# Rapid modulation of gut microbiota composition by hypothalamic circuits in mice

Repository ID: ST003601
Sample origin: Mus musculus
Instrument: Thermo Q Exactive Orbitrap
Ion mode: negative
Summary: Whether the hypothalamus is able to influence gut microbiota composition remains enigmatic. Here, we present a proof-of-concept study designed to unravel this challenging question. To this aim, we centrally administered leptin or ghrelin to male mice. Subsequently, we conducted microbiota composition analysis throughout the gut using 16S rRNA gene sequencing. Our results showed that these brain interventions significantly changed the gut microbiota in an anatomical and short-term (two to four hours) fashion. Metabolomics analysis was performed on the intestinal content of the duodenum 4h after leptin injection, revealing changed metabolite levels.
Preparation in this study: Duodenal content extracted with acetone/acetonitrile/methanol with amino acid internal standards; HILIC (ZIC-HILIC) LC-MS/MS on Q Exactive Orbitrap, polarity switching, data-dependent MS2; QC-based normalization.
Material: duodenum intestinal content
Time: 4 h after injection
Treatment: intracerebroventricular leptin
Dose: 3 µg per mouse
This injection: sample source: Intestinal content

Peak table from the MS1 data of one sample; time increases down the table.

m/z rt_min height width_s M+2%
98.0255 27.98 3.1e4 23 -
283.2644 27.98 2.9e4 36 -
173.0828 27.98 2.5e4 45 -
248.9219 28.03 6.3e5 170 -
218.8768 28.03 2.1e5 190 -
157.9773 28.03 1.9e5 190 -
186.8649 28.03 1.4e5 158 -
332.8952 28.03 1.1e5 126 -
91.0147 28.03 9.4e4 42 -
104.0363 28.03 5.6e4 52 -
192.0344 28.03 5.1e4 170 -
182.9244 28.03 4.6e4 61 -
185.0936 28.03 3.9e4 29 -
183.0574 28.03 3.7e4 64 -
129.0319 28.03 3.5e4 19 -
195.9064 28.03 2.6e4 39 -
231.9438 28.08 6.6e5 215 -
289.9019 28.08 1.9e5 190 -
170.8718 28.08 1.8e5 311 -
210.9321 28.08 1.1e5 180 -
219.8459 28.08 1.1e5 71 -
187.8719 28.08 9.5e4 55 -
305.8761 28.08 9.4e4 84 -
146.9742 28.08 8.0e4 19 -
291.8990 28.08 7.6e4 161 -
253.8351 28.08 3.3e4 64 -
100.9345 28.08 3.3e4 26 -
177.0415 28.08 2.2e4 29 -
143.8662 28.14 2.8e5 254 -
182.9973 28.14 2.5e5 96 -
262.8829 28.14 1.3e5 193 -
187.9425 28.14 8.1e4 138 -
91.0158 28.14 7.8e4 138 -
91.9908 28.14 7.4e4 51 -
261.8129 28.14 5.0e4 170 -
214.9541 28.14 4.3e4 64 -
282.9408 28.14 3.0e4 42 -
158.8478 28.19 4.7e5 315 -
172.8688 28.19 1.3e5 231 -
264.8800 28.19 1.1e5 77 -
253.8267 28.19 9.2e4 87 -
92.0106 28.19 7.7e4 22 -
162.8332 28.19 5.2e4 103 -
90.9861 28.19 4.6e4 74 -
139.8739 28.19 4.5e4 35 -
135.0212 28.19 4.1e4 64 -
182.9826 28.24 3.0e5 19 -
180.9006 28.24 2.1e5 212 -
165.8377 28.24 6.3e4 151 -
222.8303 28.24 5.7e4 148 -
132.0679 28.24 5.0e4 106 -
118.0241 28.24 2.9e4 22 -
128.9343 28.30 8.0e5 816 -
217.9922 28.30 7.5e4 112 -
132.0314 28.30 7.5e4 38 -
193.8548 28.30 6.0e4 102 -
194.0829 28.30 4.8e4 132 -
282.8409 28.30 4.7e4 145 -
307.8730 28.30 4.0e4 80 -
115.0162 28.30 3.5e4 58 -
160.0416 28.30 3.3e4 19 -
185.8459 28.30 2.5e4 32 -
256.8219 28.35 8.5e4 80 -
258.8186 28.35 8.2e4 90 -
128.8793 28.35 5.6e4 315 -
181.9006 28.35 4.9e4 161 -
217.8780 28.35 3.6e4 38 -
152.9970 28.35 3.2e4 35 -
259.8158 28.40 3.7e5 106 -
126.8823 28.40 9.7e4 174 -
94.9726 28.40 5.2e4 67 -
229.9375 28.40 4.9e4 158 -
357.9381 28.40 4.2e4 26 -
121.0420 28.40 3.9e4 148 -
265.9117 28.40 3.8e4 29 -
61.9864 28.46 8.9e4 19 -
146.9609 28.46 7.4e4 29 -
235.8646 28.46 6.4e4 225 -
207.8375 28.46 5.2e4 64 -
160.8362 28.46 4.8e4 32 -
129.0318 28.46 3.6e4 26 -
216.8814 28.51 1.6e5 93 -
293.8229 28.51 3.3e4 35 -
163.9301 28.51 3.2e4 29 -
71.0139 28.56 2.4e5 174 -
162.9835 28.56 9.5e4 74 -
125.0005 28.56 5.2e4 77 -
338.8130 28.56 3.4e4 45 -
91.0275 28.62 2.8e5 64 -
72.9933 28.62 8.3e4 151 -
141.0319 28.62 3.8e4 161 -
115.0413 28.62 3.8e4 54 -
173.0576 28.62 2.8e4 45 -
146.0373 28.62 2.7e4 26 -
144.0314 28.67 3.5e4 77 -
90.9806 28.72 2.4e5 26 -
157.0128 28.72 1.2e5 64 -
183.0052 28.72 1.0e5 29 -
182.9222 28.72 6.5e4 87 -
204.9325 28.72 3.5e4 35 -
